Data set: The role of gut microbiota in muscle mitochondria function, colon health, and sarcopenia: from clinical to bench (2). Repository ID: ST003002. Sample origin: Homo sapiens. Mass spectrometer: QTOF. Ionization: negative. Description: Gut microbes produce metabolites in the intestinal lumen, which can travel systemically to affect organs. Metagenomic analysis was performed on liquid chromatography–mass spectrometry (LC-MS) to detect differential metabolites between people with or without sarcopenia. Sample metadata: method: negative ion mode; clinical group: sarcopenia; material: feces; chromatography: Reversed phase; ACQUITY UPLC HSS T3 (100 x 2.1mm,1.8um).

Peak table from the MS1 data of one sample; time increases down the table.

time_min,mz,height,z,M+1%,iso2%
1.61,151.026,4.7e2,-,-,-
1.61,147.033,3.8e2,-,-,-
1.61,1036.989,2.4e2,-,-,-
1.61,216.088,7.3e2,-,-,-
1.62,103.921,9.7e2,-,-,-
1.62,243.897,6.6e2,-,-,-
1.62,144.030,3.8e2,-,-,-
1.62,151.887,2.8e2,-,-,-
1.63,124.891,3.7e2,-,-,-
1.63,214.880,2.7e2,-,-,-
1.64,201.024,4.7e2,-,-,-
1.65,184.885,5.5e2,-,-,-
1.65,179.841,9.1e2,-,-,-
1.65,168.887,7.9e2,-,-,-
1.65,210.900,4.1e2,-,-,-
1.65,121.923,3.8e2,-,-,-
1.65,162.808,3.4e2,-,-,-
1.66,173.082,8.9e2,-,-,-
1.66,245.896,5.6e2,-,-,-
1.67,195.933,5.0e2,-,-,-
1.67,335.065,3.6e2,-,-,-
1.67,297.946,3.2e2,-,-,-
1.69,189.858,3.7e2,-,-,-
1.70,222.830,7.5e2,-,-,-
1.70,134.047,4.1e2,-,-,-
1.70,231.977,7.3e2,-,-,-
1.70,180.831,3.4e2,-,-,-
1.70,282.918,3.4e2,-,-,-
1.71,178.834,9.7e2,-,-,-
1.71,139.888,4.3e2,-,-,-
1.72,257.897,1.2e3,-,-,-
1.72,250.983,8.6e2,-,-,-
1.72,266.950,6.4e2,-,-,-
1.72,153.017,6.0e2,-,-,-
1.72,201.124,5.5e2,-,-,-
1.72,315.988,4.2e2,-,-,-
1.72,238.002,3.7e2,-,-,-
1.72,237.934,2.6e2,-,-,-
1.73,113.025,1.2e3,-,-,-
1.73,144.067,1.2e3,-,-,-
1.73,295.870,7.7e2,-,-,-
1.73,88.041,5.4e2,-,-,-
1.73,183.878,5.2e2,-,-,-
1.73,216.011,4.9e2,-,-,-
1.73,261.978,4.1e2,-,-,-
1.73,204.959,3.7e2,-,-,-
1.74,69.035,1.1e3,-,-,-
1.74,281.913,5.9e2,-,-,-
1.74,185.875,4.0e2,-,-,-
1.74,302.009,3.6e2,-,-,-
1.74,185.962,3.5e2,-,-,-
1.75,277.897,1.1e3,-,-,-
1.75,279.894,1.0e3,-,-,-
1.75,267.934,5.7e2,-,-,-
1.75,265.964,4.7e2,-,-,-
1.75,281.891,3.9e2,-,-,-
1.75,259.962,3.2e2,-,-,-
1.75,187.109,5.5e2,-,-,-
1.75,199.059,4.1e2,-,-,-
1.75,161.082,3.5e2,-,-,-
1.75,237.005,3.4e2,-,-,-
1.76,115.041,7.4e2,-,-,-
1.76,241.119,4.5e2,-,-,-
1.76,290.009,4.3e2,-,-,-
1.76,231.134,3.4e2,-,-,-
1.78,157.863,3.5e2,-,-,-
1.79,167.909,3.6e2,-,-,-
1.79,286.071,2.9e2,-,-,-
1.80,284.021,6.1e2,-,-,-
1.80,530.128,5.8e2,-,-,-
1.80,175.024,4.8e2,-,-,-
1.80,249.050,5.8e2,-,-,-
1.80,222.030,5.1e2,-,-,-
1.80,310.115,5.0e2,-,-,-
1.80,579.146,4.2e2,-,-,-
1.80,59.015,4.1e2,-,-,-
1.80,955.968,2.3e2,-,-,-
1.81,203.886,7.3e2,-,-,-
1.81,254.975,4.7e2,-,-,-
1.81,349.059,3.3e2,-,-,-
1.81,1036.993,2.9e2,-,-,-
1.82,143.071,5.7e2,-,-,-
1.82,259.816,3.9e2,-,-,-
1.82,322.060,3.8e2,-,-,-
1.82,217.861,3.3e2,-,-,-
1.82,146.939,3.3e2,-,-,-
1.83,122.894,1.0e3,-,-,-
1.83,246.075,5.1e2,-,-,-
1.83,119.947,4.5e2,-,-,-
1.84,145.862,4.3e2,-,-,-
1.85,291.988,5.6e2,-,-,-
1.85,227.930,3.6e2,-,-,-
1.85,216.909,3.1e2,-,-,-
1.85,175.061,1.2e3,-,-,-
1.86,389.991,8.4e2,-,-,-
1.86,270.109,4.0e2,-,-,-
1.86,232.975,3.7e2,-,-,-
1.87,405.918,8.0e2,-,-,-
1.87,383.989,6.1e2,-,-,-
1.87,414.035,5.3e2,-,-,-
1.87,392.966,5.0e2,-,-,-
1.87,339.050,3.6e2,-,-,-
1.87,125.036,3.3e2,-,-,-
1.88,391.961,4.5e2,-,-,-
1.88,394.124,4.0e2,-,-,-
1.88,239.905,3.5e2,-,-,-
1.89,201.835,3.3e2,-,-,-
1.89,173.012,2.7e2,-,-,-
1.90,312.876,4.9e2,-,-,-
1.90,201.124,4.3e2,-,-,-
1.90,97.961,3.7e2,-,-,-
1.90,314.873,4.6e2,-,-,-
1.91,243.898,8.7e2,-,-,-
1.91,186.883,2.9e2,-,-,-
1.91,240.052,2.8e2,-,-,-
1.91,207.967,2.7e2,-,-,-
1.92,161.082,1.1e3,-,-,-
1.92,363.941,2.3e2,-,-,-
1.93,181.839,3.7e2,-,-,-
1.93,124.891,3.5e2,-,-,-
1.93,288.156,3.4e2,-,-,-
1.94,215.002,6.1e2,-,-,-
1.94,173.046,3.7e2,-,-,-
1.94,121.923,3.4e2,-,-,-
1.94,238.017,3.1e2,-,-,-
1.95,222.023,5.4e2,-,-,-
1.95,210.900,4.3e2,-,-,-
1.95,305.021,3.5e2,-,-,-
1.95,254.949,2.6e2,-,-,-
1.95,955.969,2.5e2,-,-,-
1.95,180.831,2.4e2,-,-,-
1.95,393.893,3.2e2,-,-,-
1.97,165.913,8.4e2,-,-,-
1.97,90.986,4.4e2,-,-,-
1.97,267.941,3.6e2,-,-,-
1.98,201.889,9.5e2,-,-,-
1.99,563.152,5.7e2,-,-,-
2.00,144.045,4.7e2,-,-,-
2.00,267.937,3.0e2,-,-,-
2.01,225.088,1.3e3,-,-,-
2.02,159.066,9.6e2,-,-,-
2.02,229.002,6.4e2,-,-,-
2.02,116.072,4.5e2,-,-,-
2.02,570.134,4.3e2,-,-,-
2.02,265.075,3.5e2,-,-,-
2.02,220.931,3.2e2,-,-,-
2.03,318.923,8.5e2,-,-,-
2.03,320.920,8.1e2,-,-,-
2.03,114.092,6.8e2,-,-,-
2.03,231.977,5.5e2,-,-,-
2.04,216.012,8.6e2,-,-,-
2.04,250.983,8.0e2,-,-,-
2.04,295.870,5.2e2,-,-,-
2.04,266.950,2.8e2,-,-,-
2.05,146.083,6.2e2,-,-,-
2.05,187.862,6.8e2,-,-,-
2.05,224.826,6.5e2,-,-,-
2.05,306.991,4.8e2,-,-,-
2.05,256.081,4.1e2,-,-,-
2.05,157.863,3.3e2,-,-,-
2.05,380.941,3.0e2,-,-,-
2.05,201.835,3.0e2,-,-,-
2.05,378.942,3.0e2,-,-,-
2.05,227.931,2.7e2,-,-,-
2.06,342.967,4.7e2,-,-,-
2.06,189.858,3.6e2,-,-,-
2.06,195.052,3.5e2,-,-,-
2.06,121.923,2.4e2,-,-,-
2.07,229.155,1.0e3,-,-,-
2.07,181.839,4.5e2,-,-,-
2.08,130.944,4.9e2,-,-,-
2.09,267.939,2.8e2,-,-,-
2.09,217.863,2.8e2,-,-,-
2.10,124.891,3.2e2,-,-,-
2.11,119.947,4.6e2,-,-,-
2.11,198.907,4.3e2,-,-,-
2.11,983.990,3.0e2,-,-,-
2.12,194.956,2.7e2,-,-,-
2.13,230.103,1.2e3,-,-,-
2.13,251.096,7.8e2,-,-,-
2.13,158.046,7.7e2,-,-,-
2.13,243.050,4.6e2,-,-,-
2.13,393.892,3.2e2,-,-,-
2.14,245.895,4.6e2,-,-,-
2.14,214.880,3.2e2,-,-,-
2.15,554.139,1.1e3,-,-,-
2.15,955.967,2.5e2,-,-,-
2.15,203.056,5.4e2,-,-,-
2.15,185.875,4.4e2,-,-,-
2.15,149.918,3.1e2,-,-,-
2.16,241.920,1.0e3,-,-,-
2.16,111.046,6.5e2,-,-,-
2.16,267.936,3.5e2,-,-,-
2.17,243.917,9.0e2,-,-,-
2.17,211.083,3.8e2,-,-,-
2.18,221.093,3.5e2,-,-,-
2.18,216.909,2.8e2,-,-,-
2.20,167.882,3.3e2,-,-,-
2.20,194.045,8.1e2,-,-,-
2.20,236.056,3.1e2,-,-,-
